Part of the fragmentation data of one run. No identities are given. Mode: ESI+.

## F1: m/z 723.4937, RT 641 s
723.4980 : 58.9, 721.8454 : 10.9, 721.5248 : 10.2, 721.4835 : 10.4, 720.9678 : 17.2, 720.7941 : 11.1, 714.0004 : 9.8, 709.4564 : 10.4, 705.7943 : 13.6, 686.4311 : 32.8, 685.4370 : 100.0, 495.2638 : 10.0, 345.7291 : 11.9, 258.1667 : 11.3, 229.1478 : 10.2, 145.0877 : 14.0, 117.0925 : 13.2, 87.0434 : 53.6

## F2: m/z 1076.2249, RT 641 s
1076.2168 : 100.0, 1074.2444 : 15.9, 1073.7407 : 26.3, 1073.2396 : 19.3, 1053.7059 : 3.5, 1052.7301 : 3.9, 1050.0205 : 2.9, 988.6583 : 3.0, 929.0291 : 2.8, 831.0690 : 3.2, 803.5956 : 2.8, 347.0128 : 2.9, 266.9902 : 2.9, 262.1750 : 3.5, 229.1456 : 2.6, 99.0814 : 3.8, 95.9640 : 3.6, 87.0408 : 7.1

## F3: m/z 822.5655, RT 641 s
822.5636 : 100.0, 821.0370 : 6.7, 820.8972 : 24.7, 820.5667 : 47.1, 820.2383 : 71.5, 819.8975 : 35.5, 819.0784 : 6.5, 818.5912 : 9.4, 803.8717 : 14.5, 803.5621 : 28.7, 803.2250 : 45.7, 802.8842 : 29.3, 387.2291 : 12.7, 337.0961 : 6.8, 305.8710 : 8.0, 233.1815 : 11.6, 200.1196 : 9.1, 87.0449 : 13.5

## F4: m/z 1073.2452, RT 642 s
1073.2477 : 100.0, 1071.2638 : 15.7, 1070.7506 : 14.6, 1069.7382 : 16.8, 1053.1823 : 15.4, 1052.7240 : 15.7, 875.5082 : 15.4, 803.2086 : 17.2, 770.8604 : 14.6, 769.2211 : 13.1, 764.3898 : 13.1, 589.3838 : 13.9, 533.3239 : 15.7, 475.2857 : 13.1, 339.1074 : 13.9, 233.1794 : 15.0, 203.1260 : 27.3, 87.0435 : 57.7

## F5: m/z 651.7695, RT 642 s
651.7682 : 4.8, 649.4420 : 3.4, 649.4125 : 3.7, 649.3383 : 2.7, 648.4432 : 7.4, 648.0970 : 3.6, 338.1082 : 15.4, 337.1044 : 100.0, 206.1405 : 2.7

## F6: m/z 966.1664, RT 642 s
966.1630 : 100.0, 964.1996 : 5.7, 963.6838 : 25.6, 963.1848 : 24.3, 962.6652 : 5.6, 961.6591 : 12.2, 930.6357 : 11.8, 922.6063 : 5.3, 921.6356 : 6.2, 844.9431 : 6.4, 803.5541 : 9.5, 803.2123 : 9.3, 652.5122 : 5.6, 430.9202 : 5.1, 311.9691 : 5.4, 276.2269 : 6.0, 157.1222 : 12.7, 87.0440 : 13.0

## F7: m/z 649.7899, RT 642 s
648.1003 : 5.4, 647.9431 : 2.1, 647.5861 : 2.1, 647.4369 : 16.5, 647.2932 : 2.5, 646.9268 : 3.2, 646.4335 : 2.1, 611.0248 : 2.1, 554.8702 : 2.1, 339.1118 : 2.4, 338.1029 : 15.1, 337.1043 : 100.0, 264.9206 : 2.1, 157.1203 : 2.3, 99.0817 : 2.4

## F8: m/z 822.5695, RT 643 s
822.5649 : 100.0, 821.0594 : 11.4, 820.9091 : 32.0, 820.8320 : 7.9, 820.5627 : 53.0, 820.2308 : 54.9, 819.8979 : 42.1, 819.8356 : 17.5, 818.9052 : 7.6, 818.5734 : 10.7, 804.2154 : 8.3, 803.8777 : 9.7, 803.5487 : 20.8, 803.2300 : 39.7, 802.8942 : 39.7, 496.8357 : 7.5, 117.0913 : 8.2, 87.0451 : 17.8

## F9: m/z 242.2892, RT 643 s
242.2855 : 100.0, 226.2103 : 4.0, 190.0948 : 6.8, 186.0781 : 3.0, 176.9816 : 5.0, 175.9631 : 5.6, 175.0321 : 4.3, 174.9944 : 2.6, 172.9842 : 4.8, 172.1273 : 4.8, 115.9648 : 2.9, 85.1019 : 6.3

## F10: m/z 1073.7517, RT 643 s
1071.7698 : 31.1, 1070.7703 : 46.2, 1053.7352 : 34.0, 1053.2046 : 50.9, 1052.7336 : 87.7, 1032.7179 : 33.0, 1002.0439 : 33.0, 661.4683 : 51.9, 400.2645 : 31.1, 355.1552 : 37.7, 337.0999 : 36.8, 329.3983 : 46.2, 321.8814 : 32.1, 315.1534 : 30.2, 233.1754 : 33.0, 117.0918 : 40.6, 88.0499 : 34.0, 87.0417 : 100.0

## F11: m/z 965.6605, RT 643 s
965.6542 : 100.0, 963.6877 : 31.9, 963.1630 : 12.2, 962.6723 : 6.7, 961.9790 : 7.0, 961.6439 : 8.9, 961.1761 : 13.7, 943.1798 : 6.7, 930.6243 : 7.4, 913.6616 : 9.3, 861.2833 : 7.0, 822.2123 : 6.5, 821.9096 : 8.0, 717.4764 : 8.3, 701.0177 : 6.3, 299.1282 : 7.2, 189.0740 : 6.3, 87.0414 : 9.6

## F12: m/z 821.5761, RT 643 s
820.0643 : 16.9, 819.8988 : 100.0, 819.8181 : 17.7, 819.5854 : 17.4, 818.9079 : 22.3, 818.5861 : 45.1, 803.8893 : 23.3, 803.5502 : 32.6, 803.2283 : 25.6, 802.8897 : 25.9, 795.5286 : 14.9, 621.4128 : 14.6, 337.1127 : 19.0, 331.7281 : 15.1, 203.1282 : 21.3, 157.1214 : 21.5, 99.0790 : 14.6, 87.0432 : 45.4

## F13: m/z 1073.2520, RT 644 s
1073.2424 : 100.0, 1071.2561 : 17.2, 1070.7747 : 19.2, 1056.7292 : 15.1, 1053.7357 : 27.3, 1053.2714 : 23.7, 1052.8790 : 15.1, 1032.2477 : 17.7, 1003.2913 : 15.1, 996.5367 : 16.2, 913.5815 : 17.2, 725.0508 : 15.7, 591.3686 : 25.2, 589.3631 : 15.7, 359.2031 : 15.7, 261.1746 : 18.2, 203.1283 : 63.1, 87.0437 : 56.1

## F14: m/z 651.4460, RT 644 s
651.4428 : 14.1, 649.7861 : 2.6, 649.4438 : 5.5, 649.3228 : 2.5, 649.0875 : 2.1, 648.7855 : 3.4, 648.4321 : 6.6, 647.7603 : 3.8, 583.0015 : 2.6, 339.1144 : 5.4, 338.1063 : 21.7, 337.1042 : 100.0, 336.7202 : 2.6, 278.8955 : 2.1, 117.0926 : 2.5

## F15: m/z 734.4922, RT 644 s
734.4926 : 100.0, 732.5368 : 19.1, 731.5256 : 30.9, 731.1482 : 19.1, 730.8300 : 20.0, 699.9704 : 14.1, 689.4397 : 20.0, 495.3093 : 13.6, 419.0892 : 16.8, 365.1382 : 13.6, 287.1739 : 14.1, 160.1403 : 15.0, 124.0477 : 15.0, 117.0906 : 25.5, 99.0814 : 23.6, 87.0427 : 20.9, 85.1001 : 13.6, 81.0420 : 15.5

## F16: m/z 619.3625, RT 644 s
617.5709 : 43.7, 617.5287 : 35.7, 617.4440 : 33.3, 617.3746 : 77.8, 616.5930 : 100.0, 616.5456 : 31.0, 602.7393 : 21.4, 573.3611 : 88.9, 551.1909 : 22.2, 545.3607 : 21.4, 481.0714 : 20.6, 416.9932 : 46.0, 243.1550 : 27.0, 233.1729 : 22.2, 217.0784 : 23.8, 198.0836 : 22.2, 90.9775 : 25.4, 87.0469 : 25.4

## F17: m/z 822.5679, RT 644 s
822.5675 : 100.0, 821.0402 : 10.8, 820.9191 : 23.4, 820.5768 : 38.5, 820.2374 : 41.2, 819.9091 : 21.6, 818.5706 : 8.1, 804.2208 : 8.2, 803.8907 : 10.4, 803.5581 : 19.4, 803.2207 : 17.4, 802.8902 : 23.6, 725.4709 : 7.6, 621.4203 : 7.7, 554.8843 : 8.7, 157.1214 : 6.9, 99.0822 : 7.6, 87.0442 : 11.8

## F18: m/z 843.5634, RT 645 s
843.5602 : 100.0, 841.5875 : 36.5, 841.2452 : 25.2, 840.9012 : 23.9, 840.2396 : 21.3, 839.9122 : 11.5, 839.5270 : 12.9, 822.9133 : 10.8, 822.5652 : 12.3, 822.2383 : 16.5, 821.5549 : 12.6, 820.5422 : 10.8, 619.3953 : 12.6, 369.2508 : 10.5, 276.8434 : 12.3, 236.9936 : 12.6, 117.0921 : 26.0, 87.0427 : 19.7

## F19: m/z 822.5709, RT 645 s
822.5634 : 100.0, 821.0496 : 6.2, 820.9053 : 18.9, 820.5747 : 32.1, 820.2401 : 24.6, 819.9039 : 16.2, 819.0565 : 3.7, 818.5901 : 5.1, 803.8947 : 4.5, 803.5670 : 8.3, 803.2219 : 15.2, 802.8904 : 13.6, 795.5436 : 3.9, 447.2905 : 3.8, 303.2684 : 3.7, 247.8264 : 3.5, 87.0440 : 11.4, 81.0299 : 3.7

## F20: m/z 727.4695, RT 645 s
727.4761 : 18.5, 725.8245 : 70.2, 725.7527 : 5.2, 725.4891 : 100.0, 725.1504 : 81.2, 724.9999 : 5.5, 724.8173 : 71.3, 724.5121 : 7.3, 724.1745 : 7.3, 723.8378 : 7.6, 723.7303 : 3.6, 687.4496 : 5.2, 686.4384 : 14.9, 685.4332 : 29.2, 229.1437 : 3.9, 157.1052 : 3.2, 87.0450 : 9.4, 81.0307 : 4.8

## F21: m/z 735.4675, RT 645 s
735.4570 : 100.0, 733.5681 : 9.5, 733.4869 : 27.7, 732.5208 : 7.3, 732.1716 : 5.2, 690.4618 : 9.7, 689.4489 : 12.8, 631.4045 : 5.3, 617.9304 : 6.1, 555.0272 : 5.0, 499.6538 : 5.5, 467.9723 : 5.5, 429.2805 : 7.1, 333.2323 : 5.3, 266.1816 : 6.3, 197.1120 : 5.9, 179.1065 : 6.3, 157.1248 : 6.3

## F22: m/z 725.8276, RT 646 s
725.8269 : 100.0, 724.1574 : 9.8, 723.8357 : 22.7, 723.4996 : 25.5, 723.1614 : 22.3, 722.5132 : 4.2, 686.4365 : 16.8, 685.4365 : 31.6, 296.1931 : 5.4, 273.1851 : 3.9, 257.1646 : 3.7, 229.1422 : 5.7, 203.1277 : 5.0, 200.1229 : 8.2, 175.1345 : 6.7, 117.0914 : 4.5, 87.0450 : 11.3, 81.0312 : 4.7

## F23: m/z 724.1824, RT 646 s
724.1816 : 20.1, 722.5194 : 10.0, 721.5045 : 15.5, 721.4265 : 14.4, 707.4546 : 13.7, 686.4354 : 56.0, 685.4323 : 100.0, 539.3514 : 10.7, 337.1137 : 9.9, 287.1837 : 16.7, 276.8434 : 9.7, 258.1663 : 12.1, 244.1699 : 13.6, 233.1740 : 11.3, 229.1427 : 15.3, 117.0890 : 14.3, 101.0955 : 13.7, 87.0425 : 27.8

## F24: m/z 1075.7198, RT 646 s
1075.7229 : 100.0, 1073.7413 : 19.2, 1073.5240 : 4.0, 1073.2424 : 23.3, 1072.0707 : 3.5, 1068.6931 : 4.7, 1054.7312 : 4.9, 1052.7148 : 5.5, 997.6583 : 4.3, 822.2579 : 3.8, 563.3817 : 3.1, 475.2874 : 4.5, 359.2216 : 3.1, 255.1531 : 3.2, 226.9512 : 2.9, 226.0450 : 3.4, 99.0812 : 3.4, 87.0453 : 10.1

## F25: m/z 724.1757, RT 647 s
724.1777 : 30.1, 722.5052 : 11.0, 721.8439 : 12.2, 721.5063 : 26.8, 714.3071 : 12.2, 709.4740 : 13.1, 686.4326 : 21.0, 685.4349 : 100.0, 337.1088 : 16.8, 258.1670 : 11.6, 233.1752 : 14.7, 203.1313 : 20.8, 200.1201 : 22.4, 186.1254 : 12.9, 175.1351 : 33.4, 117.0895 : 13.9, 87.0433 : 56.6

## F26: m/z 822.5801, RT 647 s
821.0551 : 35.8, 820.9080 : 100.0, 820.5578 : 53.2, 820.2354 : 55.7, 819.8909 : 33.5, 803.5648 : 13.2, 803.2305 : 58.3, 802.8873 : 20.3, 802.2094 : 18.9, 781.1750 : 12.4, 505.3298 : 21.4, 467.3116 : 18.3, 393.2630 : 13.0, 233.1764 : 13.0, 205.1242 : 13.5, 200.1199 : 15.2, 117.0903 : 24.2, 87.0455 : 15.8

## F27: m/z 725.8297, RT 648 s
725.8309 : 100.0, 724.1711 : 12.2, 723.8399 : 7.9, 723.5004 : 18.4, 723.1716 : 16.4, 723.0138 : 3.6, 687.4459 : 3.7, 686.4440 : 15.9, 685.4378 : 25.0, 487.3372 : 4.3, 341.1909 : 3.8, 291.2144 : 3.7, 267.1805 : 4.3, 200.1204 : 8.3, 175.1296 : 11.6, 117.0901 : 4.9, 87.0420 : 14.5, 81.0303 : 8.7

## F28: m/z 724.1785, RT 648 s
724.1794 : 46.2, 722.5432 : 11.8, 722.4957 : 17.4, 721.8594 : 12.3, 721.5057 : 25.0, 686.4409 : 47.3, 685.4397 : 100.0, 394.2330 : 12.2, 261.1646 : 11.6, 244.1751 : 15.3, 233.1766 : 15.5, 215.1457 : 12.7, 203.1268 : 23.9, 175.1341 : 16.8, 117.0888 : 11.0, 99.0768 : 18.3, 87.0449 : 46.2, 81.0329 : 17.4

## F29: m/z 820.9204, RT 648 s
820.9244 : 100.0, 818.5773 : 42.4, 818.0715 : 59.9, 816.5549 : 30.8, 803.5562 : 34.3, 803.2370 : 58.7, 802.8773 : 53.5, 679.4790 : 32.6, 612.4044 : 39.0, 447.2940 : 27.9, 325.2193 : 27.9, 233.1741 : 27.9, 215.1464 : 27.3, 200.1245 : 29.6, 175.1353 : 47.7, 115.0776 : 30.8, 87.0441 : 79.6, 81.0301 : 46.5

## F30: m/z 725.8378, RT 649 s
725.8318 : 100.0, 724.1835 : 7.5, 723.4990 : 17.3, 723.1375 : 4.5, 687.4410 : 7.3, 686.4334 : 20.0, 685.4316 : 29.4, 371.2387 : 5.0, 305.8741 : 3.6, 233.1786 : 5.2, 229.1425 : 6.7, 215.1436 : 4.0, 200.1238 : 9.1, 186.1260 : 5.4, 175.1332 : 6.7, 117.0909 : 8.7, 87.0432 : 5.2, 81.0304 : 6.4

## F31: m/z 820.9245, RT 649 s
820.9144 : 100.0, 819.2614 : 32.8, 817.5494 : 26.5, 817.1978 : 26.5, 816.5486 : 30.9, 802.8868 : 27.4, 773.8404 : 25.5, 621.4152 : 27.9, 563.3688 : 31.9, 554.3707 : 27.4, 525.8631 : 33.8, 496.3395 : 27.4, 438.2890 : 26.5, 331.2386 : 27.4, 316.2055 : 28.4, 203.1266 : 33.8, 157.1207 : 31.9, 117.0879 : 37.7

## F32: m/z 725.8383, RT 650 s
725.8297 : 100.0, 724.1519 : 8.1, 723.8391 : 11.7, 723.4976 : 19.7, 723.1693 : 9.9, 686.4411 : 11.4, 685.4384 : 23.6, 267.1812 : 3.3, 255.1580 : 3.1, 247.8270 : 4.1, 244.1665 : 3.6, 229.1433 : 5.0, 200.1210 : 3.7, 186.1233 : 4.5, 175.1349 : 7.0, 117.0922 : 7.3, 87.0451 : 5.7, 81.0328 : 3.1

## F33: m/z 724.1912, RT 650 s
724.1814 : 28.8, 721.8431 : 10.3, 721.5137 : 12.5, 686.4370 : 43.8, 685.4313 : 100.0, 681.2184 : 14.9, 643.6545 : 8.4, 313.1994 : 9.6, 267.1825 : 10.8, 233.1672 : 9.4, 215.1444 : 8.2, 206.1494 : 9.1, 200.1208 : 9.3, 175.1308 : 15.3, 117.0909 : 18.9, 87.0432 : 33.3, 81.0311 : 9.4

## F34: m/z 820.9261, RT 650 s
820.9168 : 100.0, 819.2870 : 27.9, 818.5938 : 42.9, 817.5646 : 39.7, 803.2169 : 27.9, 802.8995 : 34.7, 786.5045 : 35.2, 679.4615 : 26.0, 583.3868 : 41.5, 563.3845 : 41.1, 554.8853 : 24.2, 505.3277 : 24.7, 383.0626 : 23.7, 306.2126 : 31.0, 291.2152 : 28.8, 251.1886 : 23.7, 215.1235 : 23.3, 158.9627 : 24.2

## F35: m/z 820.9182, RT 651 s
820.9285 : 100.0, 818.5580 : 25.5, 814.8975 : 20.8, 803.5549 : 28.2, 803.2307 : 31.5, 802.9029 : 20.8, 795.5510 : 21.5, 679.4511 : 22.1, 583.3868 : 27.2, 563.3762 : 20.5, 467.3167 : 33.2, 438.2879 : 22.1, 427.2695 : 24.8, 389.7665 : 19.8, 244.1674 : 23.5, 233.1730 : 23.2, 99.0796 : 32.2, 87.0445 : 46.3

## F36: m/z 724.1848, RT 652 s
722.5106 : 15.0, 721.8473 : 13.0, 721.5082 : 18.0, 717.1797 : 11.1, 687.4496 : 12.3, 686.4440 : 17.8, 685.4343 : 100.0, 447.2930 : 11.1, 331.2073 : 11.7, 313.1962 : 11.3, 302.2167 : 14.0, 291.2177 : 13.6, 286.8679 : 10.5, 244.1621 : 10.9, 233.1761 : 15.2, 203.1265 : 10.3, 117.0923 : 13.0, 87.0439 : 13.4

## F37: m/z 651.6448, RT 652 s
649.4426 : 4.2, 649.4153 : 3.4, 648.7808 : 4.2, 648.4476 : 2.6, 648.4081 : 2.1, 648.1001 : 4.0, 603.9086 : 2.0, 582.3694 : 3.1, 339.1081 : 6.6, 338.1080 : 15.0, 337.8705 : 2.1, 337.1049 : 100.0, 226.9505 : 2.1

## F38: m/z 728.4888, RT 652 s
726.8367 : 12.7, 726.5035 : 34.5, 726.1657 : 54.3, 726.0598 : 5.0, 725.9991 : 3.9, 725.8315 : 100.0, 725.6600 : 3.2, 725.5829 : 3.3, 725.4960 : 75.0, 725.1501 : 33.9, 724.8729 : 4.5, 724.8165 : 15.1, 719.6176 : 2.9, 686.4318 : 17.0, 685.4335 : 36.1, 229.1424 : 2.8, 117.0948 : 3.1, 87.0443 : 4.7

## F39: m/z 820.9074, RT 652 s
819.2639 : 40.9, 818.9103 : 54.3, 818.5749 : 53.0, 816.5612 : 38.9, 815.5784 : 47.0, 802.8840 : 46.3, 796.5528 : 53.7, 795.5397 : 100.0, 777.5325 : 53.7, 737.5059 : 42.9, 735.5013 : 50.3, 583.9000 : 61.7, 525.3322 : 43.6, 505.3293 : 38.3, 421.9468 : 40.9, 409.2562 : 38.9, 389.2614 : 40.9, 87.0428 : 65.8

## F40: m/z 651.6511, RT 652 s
651.6467 : 2.4, 649.5525 : 5.5, 649.4734 : 2.7, 649.4363 : 3.5, 649.1524 : 4.2, 649.1044 : 2.6, 648.7620 : 3.4, 648.4402 : 6.8, 648.3745 : 3.0, 647.3777 : 2.1, 340.1180 : 2.6, 339.0997 : 3.8, 338.1059 : 21.4, 337.1044 : 100.0, 337.0429 : 4.2, 273.1980 : 2.4, 140.9788 : 2.6

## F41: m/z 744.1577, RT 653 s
744.1546 : 100.0, 742.5049 : 86.3, 741.9872 : 29.5, 741.5004 : 28.4, 741.4509 : 22.1, 726.1569 : 36.3, 725.8376 : 33.2, 710.5045 : 27.4, 563.3784 : 18.4, 429.1190 : 32.6, 408.2654 : 22.1, 337.1011 : 22.1, 328.7211 : 21.0, 319.0524 : 18.4, 270.3125 : 23.2, 258.1497 : 27.4, 226.9551 : 24.7, 87.0442 : 40.5

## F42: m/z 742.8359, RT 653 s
742.8412 : 63.8, 740.4536 : 33.3, 740.1683 : 34.3, 739.6689 : 47.6, 739.2524 : 46.7, 738.9951 : 38.1, 725.8320 : 50.5, 721.4656 : 35.2, 676.6841 : 32.4, 608.9879 : 31.4, 512.6761 : 31.4, 503.3265 : 34.3, 344.0297 : 38.1, 337.1135 : 51.4, 203.1268 : 44.8, 181.1273 : 32.4, 101.0752 : 31.4, 87.0407 : 100.0

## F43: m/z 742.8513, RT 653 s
742.8453 : 100.0, 741.1956 : 60.3, 740.8518 : 64.1, 740.5598 : 64.1, 740.1495 : 84.9, 739.4843 : 75.4, 739.1923 : 94.3, 739.0048 : 75.4, 738.9607 : 60.3, 738.5485 : 62.3, 725.4969 : 88.6, 703.4373 : 90.5, 684.5467 : 62.3, 626.4092 : 81.1, 457.7999 : 71.7, 451.0923 : 66.0, 313.8852 : 62.3, 145.0881 : 62.3

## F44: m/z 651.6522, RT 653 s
649.5642 : 2.4, 649.5259 : 3.3, 649.4167 : 4.2, 648.4399 : 4.1, 473.9925 : 3.3, 339.1114 : 2.5, 338.1073 : 30.7, 337.1040 : 100.0, 337.0210 : 2.4

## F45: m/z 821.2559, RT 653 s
819.2625 : 76.1, 803.5521 : 69.6, 803.1950 : 67.4, 795.5574 : 100.0, 737.5095 : 88.0, 679.4638 : 71.8, 583.3942 : 66.3, 563.3715 : 77.2, 447.2889 : 76.1, 438.2900 : 88.0, 380.2493 : 89.1, 363.9113 : 72.9, 331.2077 : 79.3, 325.2198 : 97.8, 226.9515 : 70.7, 157.1230 : 88.0, 117.0901 : 80.4, 99.0801 : 85.8

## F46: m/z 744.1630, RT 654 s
744.1641 : 100.0, 742.5230 : 45.3, 741.4833 : 7.5, 741.1766 : 17.4, 737.4984 : 7.5, 726.2097 : 7.5, 457.2796 : 8.2, 425.1547 : 6.6, 372.2555 : 6.9, 371.2602 : 11.4, 337.1071 : 14.2, 329.2007 : 6.9, 229.1422 : 18.6, 203.1299 : 18.6, 145.0839 : 6.4, 117.0901 : 7.5, 90.9778 : 8.7, 87.0435 : 34.8

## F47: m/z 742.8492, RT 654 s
742.8455 : 100.0, 741.1978 : 32.8, 741.0020 : 21.0, 740.8525 : 21.5, 740.6068 : 19.9, 739.6141 : 43.6, 739.5169 : 30.1, 739.4425 : 26.3, 739.0094 : 37.1, 728.4866 : 22.6, 626.9194 : 21.0, 342.1468 : 19.4, 341.1952 : 44.1, 337.1051 : 26.9, 287.6823 : 19.9, 276.8493 : 21.0, 200.1169 : 20.4, 87.0403 : 39.8

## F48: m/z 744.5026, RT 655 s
744.5052 : 100.0, 742.8422 : 39.6, 742.5104 : 21.9, 742.2047 : 6.5, 741.5278 : 5.0, 741.1806 : 7.1, 741.0944 : 5.8, 725.8388 : 13.5, 707.4501 : 5.3, 545.3825 : 5.4, 337.1102 : 10.9, 287.1880 : 5.0, 258.1681 : 6.5, 229.1360 : 7.0, 117.0922 : 8.9, 101.0945 : 7.2, 87.0441 : 26.6, 81.0311 : 7.6

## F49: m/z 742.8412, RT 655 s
742.8488 : 100.0, 741.2241 : 27.7, 740.8680 : 29.5, 740.5164 : 29.5, 739.7032 : 28.6, 725.5007 : 25.3, 615.5794 : 21.2, 458.7925 : 21.2, 337.1022 : 36.9, 293.2046 : 23.5, 258.1699 : 21.7, 233.1749 : 25.3, 229.1451 : 35.0, 226.9511 : 33.6, 145.0901 : 27.7, 99.0853 : 21.7, 87.0435 : 62.2, 81.0308 : 32.7

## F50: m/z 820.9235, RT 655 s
820.9200 : 100.0, 819.2744 : 27.2, 818.5982 : 23.4, 817.0709 : 20.4, 816.5617 : 23.1, 795.5537 : 19.0, 641.4249 : 22.0, 583.3919 : 20.1, 503.3318 : 18.8, 497.3326 : 18.2, 496.3293 : 21.2, 467.3074 : 21.5, 438.2906 : 22.3, 409.2723 : 25.3, 313.2052 : 25.0, 233.1753 : 31.5, 115.0749 : 18.5, 99.0790 : 31.0

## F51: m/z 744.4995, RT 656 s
744.5005 : 100.0, 742.8420 : 47.2, 742.7075 : 6.3, 742.5145 : 20.2, 741.8604 : 5.3, 740.4813 : 4.9, 725.8556 : 4.2, 678.9766 : 4.4, 615.5733 : 4.4, 399.2361 : 5.3, 315.8745 : 4.3, 272.1642 : 4.4, 258.1652 : 4.9, 226.9504 : 5.7, 108.0860 : 5.6, 90.9748 : 4.1, 87.0440 : 18.6, 81.0311 : 8.5

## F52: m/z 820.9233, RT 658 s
820.9182 : 100.0, 819.1065 : 17.9, 817.5401 : 21.9, 817.1984 : 20.2, 795.5410 : 40.8, 737.5129 : 20.4, 679.4645 : 35.0, 662.4642 : 17.4, 612.9275 : 18.6, 496.3301 : 42.3, 438.2915 : 18.6, 369.9149 : 20.9, 325.2225 : 17.1, 323.9001 : 16.9, 273.1900 : 17.4, 175.1327 : 17.9, 117.0886 : 19.9, 87.0431 : 32.7

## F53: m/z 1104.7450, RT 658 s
1104.7506 : 100.0, 1102.7655 : 37.5, 1102.2568 : 15.6, 1001.2812 : 11.2, 939.9786 : 10.8, 843.5379 : 12.6, 766.0163 : 10.0, 726.4966 : 10.4, 430.9189 : 10.0, 417.2578 : 18.2, 346.2259 : 12.6, 321.1508 : 10.8, 316.2000 : 13.0, 291.0911 : 10.4, 261.1681 : 13.8, 226.9482 : 11.2, 203.0685 : 12.3, 200.1243 : 16.7

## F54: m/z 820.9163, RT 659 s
820.9176 : 100.0, 818.9326 : 15.7, 817.5415 : 12.4, 795.5433 : 20.2, 758.8914 : 10.9, 679.4595 : 15.6, 641.9326 : 10.7, 554.8820 : 10.9, 554.3770 : 18.7, 525.3589 : 13.6, 497.3264 : 11.6, 467.3159 : 15.4, 438.2895 : 14.5, 389.2569 : 12.5, 244.1599 : 12.7, 117.0920 : 21.0, 99.0781 : 19.3, 87.0416 : 10.9

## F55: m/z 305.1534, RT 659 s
305.1569 : 100.0, 303.1390 : 3.1, 303.1074 : 3.1, 280.0584 : 2.0, 271.1161 : 1.5, 257.2610 : 1.9, 256.8917 : 1.5, 247.0131 : 3.0, 238.9045 : 1.5, 238.1421 : 1.9, 236.9665 : 2.6, 235.9045 : 1.7, 217.0777 : 2.5, 212.2370 : 6.7, 169.0057 : 1.6, 132.9870 : 1.9, 119.9589 : 1.6, 91.0550 : 4.9

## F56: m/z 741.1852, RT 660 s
741.1815 : 12.1, 739.5342 : 12.8, 738.7799 : 11.6, 738.5015 : 12.8, 737.5194 : 19.4, 737.4453 : 14.4, 731.9702 : 10.1, 684.4498 : 11.3, 596.3915 : 10.3, 533.3293 : 15.1, 530.3557 : 11.8, 487.3183 : 14.9, 444.9340 : 10.6, 258.1643 : 13.1, 227.1227 : 10.1, 200.1208 : 20.2, 99.0743 : 10.3, 87.0439 : 100.0

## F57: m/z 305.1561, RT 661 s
305.1564 : 100.0, 303.1995 : 2.8, 303.1400 : 1.9, 303.0980 : 4.0, 267.9868 : 1.7, 238.9821 : 1.8, 213.2386 : 2.0, 212.2409 : 1.3, 191.9022 : 1.3, 153.9821 : 1.7, 80.9481 : 3.1

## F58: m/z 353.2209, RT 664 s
353.2220 : 7.1, 326.3371 : 3.4, 318.8805 : 3.2, 292.8874 : 2.6, 288.8408 : 2.7, 286.8771 : 2.6, 272.8824 : 2.6, 255.1277 : 3.3, 231.1379 : 7.3, 230.1385 : 100.0, 216.8923 : 2.9, 210.1309 : 3.6, 172.0845 : 3.0, 164.9325 : 3.5, 148.0874 : 10.1, 140.9222 : 2.7, 124.0868 : 10.6, 83.0584 : 3.2

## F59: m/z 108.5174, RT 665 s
106.0158 : 97.5, 105.9921 : 28.6, 97.0098 : 100.0, 96.9123 : 16.8, 96.0114 : 26.9, 90.9490 : 15.1, 89.0028 : 34.4, 88.0068 : 68.1, 85.9491 : 16.8, 85.0058 : 35.3

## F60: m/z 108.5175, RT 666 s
107.0174 : 15.9, 106.0147 : 32.7, 100.0136 : 14.5, 98.0147 : 23.7, 97.0099 : 28.6, 96.0076 : 57.5, 95.0044 : 28.4, 92.9482 : 6.9, 90.9019 : 4.3, 88.0055 : 16.3, 87.0942 : 4.9, 87.0047 : 100.0, 86.0051 : 27.7, 85.0073 : 10.1, 78.9988 : 6.3, 77.9952 : 5.6

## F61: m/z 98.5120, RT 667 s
97.0095 : 48.2, 96.0089 : 100.0, 95.9822 : 3.6, 95.0104 : 2.5, 93.0007 : 2.4, 92.0009 : 2.6, 90.9511 : 6.2, 89.9448 : 2.9, 88.0048 : 10.2, 87.0041 : 83.0, 86.0058 : 4.2, 82.9956 : 2.1, 80.9723 : 3.9, 77.9998 : 6.4, 77.9234 : 3.2

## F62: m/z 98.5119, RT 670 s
97.0099 : 14.3, 96.0088 : 100.0, 95.0094 : 2.1, 90.9464 : 5.2, 88.0026 : 7.0, 87.0044 : 97.1, 86.0071 : 2.4, 77.9983 : 2.6

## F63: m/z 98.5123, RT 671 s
97.0097 : 23.7, 96.0098 : 100.0, 95.0089 : 3.0, 90.9477 : 5.1, 87.0036 : 76.6, 86.0070 : 4.0, 77.9989 : 2.2

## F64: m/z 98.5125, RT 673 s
97.0101 : 13.0, 96.0090 : 100.0, 95.0120 : 3.8, 90.9485 : 4.2, 88.0048 : 5.1, 87.0044 : 81.5, 86.0079 : 6.6, 77.9985 : 2.8

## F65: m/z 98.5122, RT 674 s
97.0101 : 17.8, 96.0095 : 100.0, 95.0126 : 3.4, 88.0026 : 2.4, 87.0040 : 85.0, 86.0062 : 5.6, 77.9988 : 9.0, 76.9997 : 2.2

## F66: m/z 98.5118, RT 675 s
96.0088 : 68.7, 95.0116 : 3.1, 92.9823 : 2.2, 90.9471 : 5.9, 88.0046 : 7.4, 87.0039 : 100.0, 77.9996 : 10.5

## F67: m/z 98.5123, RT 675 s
97.0103 : 13.9, 96.0097 : 100.0, 95.0059 : 2.9, 90.9470 : 8.2, 88.0253 : 3.5, 88.0046 : 5.3, 87.0042 : 84.0, 86.0042 : 4.8, 78.9983 : 3.0, 77.9969 : 2.9

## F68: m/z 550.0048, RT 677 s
545.9675 : 9.9, 538.5004 : 10.5, 536.9990 : 17.3, 528.5011 : 7.5, 527.9934 : 12.7, 527.4891 : 13.1, 526.9943 : 100.0, 525.9873 : 8.9, 484.7926 : 7.5, 471.5072 : 8.7, 321.9344 : 12.3, 246.9107 : 7.5, 229.9300 : 8.7, 184.9479 : 10.7, 133.9727 : 24.0, 131.9743 : 9.7, 115.9604 : 26.2, 113.9677 : 8.3

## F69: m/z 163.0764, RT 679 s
163.0763 : 100.0, 153.9811 : 5.3, 139.0525 : 8.0, 137.9660 : 7.3, 133.9466 : 7.0, 132.9668 : 8.7, 122.0501 : 15.3, 113.9613 : 13.7, 105.0340 : 39.0, 97.9692 : 7.0

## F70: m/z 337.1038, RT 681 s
337.1053 : 100.0, 333.3225 : 1.6, 332.8495 : 2.0, 330.8460 : 19.0, 322.3640 : 1.7, 319.1721 : 1.6, 317.3516 : 1.5, 314.8717 : 2.2, 312.8367 : 5.3, 285.9007 : 2.0, 285.2365 : 2.3, 273.8275 : 1.6, 272.8880 : 2.0, 267.8935 : 2.4, 250.8843 : 2.4, 232.8779 : 2.3, 180.9127 : 2.0, 98.9828 : 5.7

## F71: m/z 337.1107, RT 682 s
330.8479 : 100.0, 330.8102 : 11.3, 318.2012 : 12.5, 312.8355 : 14.4, 312.2766 : 9.7, 306.1239 : 12.9, 303.8139 : 12.2, 302.1388 : 10.3, 285.8889 : 10.3, 277.8601 : 12.2, 275.8618 : 11.6, 251.8873 : 10.7, 250.8875 : 35.4, 249.8751 : 14.7, 190.9422 : 11.0, 170.9130 : 14.1, 157.9953 : 9.7, 98.9843 : 11.3

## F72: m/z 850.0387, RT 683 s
850.0508 : 39.3, 810.0164 : 10.2, 808.9924 : 47.2, 808.0009 : 100.0, 807.5249 : 12.5, 806.6347 : 9.2, 804.2209 : 15.8, 798.7266 : 9.9, 786.5665 : 9.9, 696.2803 : 10.6, 675.9736 : 32.7, 674.5941 : 10.2, 551.0933 : 9.6, 299.9058 : 8.9, 277.9541 : 8.3, 248.9064 : 8.6, 185.9428 : 13.9, 105.0326 : 15.5

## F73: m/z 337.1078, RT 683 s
337.1046 : 100.0, 332.8970 : 3.3, 331.8622 : 2.4, 330.8455 : 16.0, 314.8820 : 2.6, 312.8396 : 6.7, 311.0649 : 1.9, 301.8886 : 2.3, 288.9004 : 2.1, 288.8786 : 1.7, 287.8834 : 2.8, 285.8945 : 2.4, 233.8495 : 1.7, 232.9170 : 1.8, 163.0805 : 2.6, 116.9938 : 2.6, 105.0345 : 5.5, 98.9845 : 3.0

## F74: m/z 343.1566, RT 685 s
326.4039 : 7.0, 324.8591 : 3.8, 324.1913 : 4.1, 317.1073 : 2.9, 309.3579 : 4.1, 298.9045 : 2.9, 297.3698 : 4.2, 295.8721 : 3.8, 284.8683 : 3.5, 283.0209 : 3.2, 278.9060 : 3.9, 262.8642 : 3.8, 256.9374 : 2.8, 164.0754 : 13.1, 163.0747 : 100.0, 163.0390 : 3.5, 106.0351 : 7.6, 105.0332 : 32.9

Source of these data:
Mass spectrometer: maXis
Run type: blank
Project: Danone fermentation study
Accession: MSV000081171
